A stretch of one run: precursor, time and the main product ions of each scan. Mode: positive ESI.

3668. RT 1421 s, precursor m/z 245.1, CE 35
peak 112.8 100, peak 227.0 3

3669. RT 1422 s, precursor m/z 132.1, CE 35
peak 85.9 100

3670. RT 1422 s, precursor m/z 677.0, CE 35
peak 361.9 8, peak 433.3 16, peak 489.8 27, peak 504.5 12, peak 545.2 54, peak 554.5 16, peak 579.4 28, peak 583.0 35, peak 587.2 56, peak 595.9 21, peak 610.9 16, peak 640.7 38, peak 658.2 48, peak 659.1 100

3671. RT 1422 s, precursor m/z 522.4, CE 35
peak 149.0 6, peak 260.7 16, peak 303.2 4, peak 373.1 15, peak 390.9 100, peak 404.1 14, peak 407.2 9, peak 409.1 7, peak 418.0 7, peak 420.2 7, peak 424.1 4, peak 433.3 12, peak 435.2 8, peak 436.2 21, peak 450.4 25, peak 459.3 33, peak 461.5 5, peak 476.2 14, peak 478.4 6, peak 492.0 6, peak 504.2 20, peak 513.2 40

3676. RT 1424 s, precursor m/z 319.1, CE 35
peak 131.9 100, peak 188.0 4, peak 219.0 1

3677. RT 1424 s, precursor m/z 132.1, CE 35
peak 85.9 100

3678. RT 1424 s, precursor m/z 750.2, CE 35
peak 259.3 17, peak 348.2 21, peak 469.3 42, peak 505.9 100, peak 576.0 61, peak 601.0 48, peak 616.2 29, peak 618.7 66, peak 619.3 51, peak 622.2 93, peak 674.2 70, peak 684.3 70, peak 732.2 29, peak 733.4 21

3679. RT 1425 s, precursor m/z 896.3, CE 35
peak 265.0 26, peak 315.0 10, peak 351.0 100, peak 369.0 11, peak 403.3 5, peak 404.4 9, peak 421.1 10, peak 422.6 19, peak 429.4 6, peak 438.0 5, peak 438.8 13, peak 440.7 10, peak 446.7 32, peak 482.6 40, peak 536.2 6, peak 614.5 42, peak 655.5 5, peak 728.0 21, peak 745.9 27, peak 764.3 12, peak 765.5 8, peak 877.9 31

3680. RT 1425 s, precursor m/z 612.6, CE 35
peak 255.9 4, peak 289.8 3, peak 327.3 3, peak 355.1 100, peak 409.3 3, peak 420.3 2, peak 429.9 2, peak 451.9 2, peak 466.1 6, peak 480.3 7, peak 481.1 6, peak 482.1 3, peak 484.1 98, peak 514.7 5, peak 520.2 2, peak 546.7 2, peak 551.5 6, peak 567.9 6, peak 576.7 5, peak 594.0 11, peak 595.3 41, peak 596.6 3

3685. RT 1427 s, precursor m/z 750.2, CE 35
peak 431.9 5, peak 456.1 17, peak 505.8 33, peak 520.7 7, peak 562.7 12, peak 567.2 17, peak 585.3 8, peak 600.2 3, peak 604.4 25, peak 619.1 100, peak 636.6 5, peak 640.7 4, peak 651.5 5, peak 652.2 11, peak 653.4 17, peak 659.2 7, peak 705.7 6, peak 713.1 9, peak 713.8 7, peak 730.4 22

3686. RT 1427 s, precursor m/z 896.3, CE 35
peak 264.8 8, peak 304.8 12, peak 307.0 9, peak 350.8 100, peak 360.9 6, peak 368.5 10, peak 396.6 7, peak 421.3 10, peak 429.0 10, peak 438.3 17, peak 439.1 6, peak 440.7 14, peak 446.5 17, peak 447.2 13, peak 482.1 24, peak 482.9 21, peak 561.1 10, peak 577.5 9, peak 614.4 33, peak 745.7 18, peak 761.8 7, peak 878.0 9

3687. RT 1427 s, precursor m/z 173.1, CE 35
peak 58.8 11, peak 68.8 5, peak 76.8 4, peak 78.7 3, peak 80.8 8, peak 94.9 16, peak 100.0 4, peak 107.1 3, peak 114.7 4, peak 116.9 7, peak 126.9 43, peak 128.9 7, peak 129.9 3, peak 130.8 26, peak 131.9 100, peak 137.1 9, peak 141.0 3, peak 145.0 78, peak 146.0 3, peak 154.9 59, peak 156.0 17, peak 163.9 5

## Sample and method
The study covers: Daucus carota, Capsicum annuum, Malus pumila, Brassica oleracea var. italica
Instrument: LTQ-FT (Thermo Fisher Scientific)
Sample: isolate: KDRI2022_SE62_KP005; tissue: shoot; organism: Brassica rapa var. pekinensis
Study: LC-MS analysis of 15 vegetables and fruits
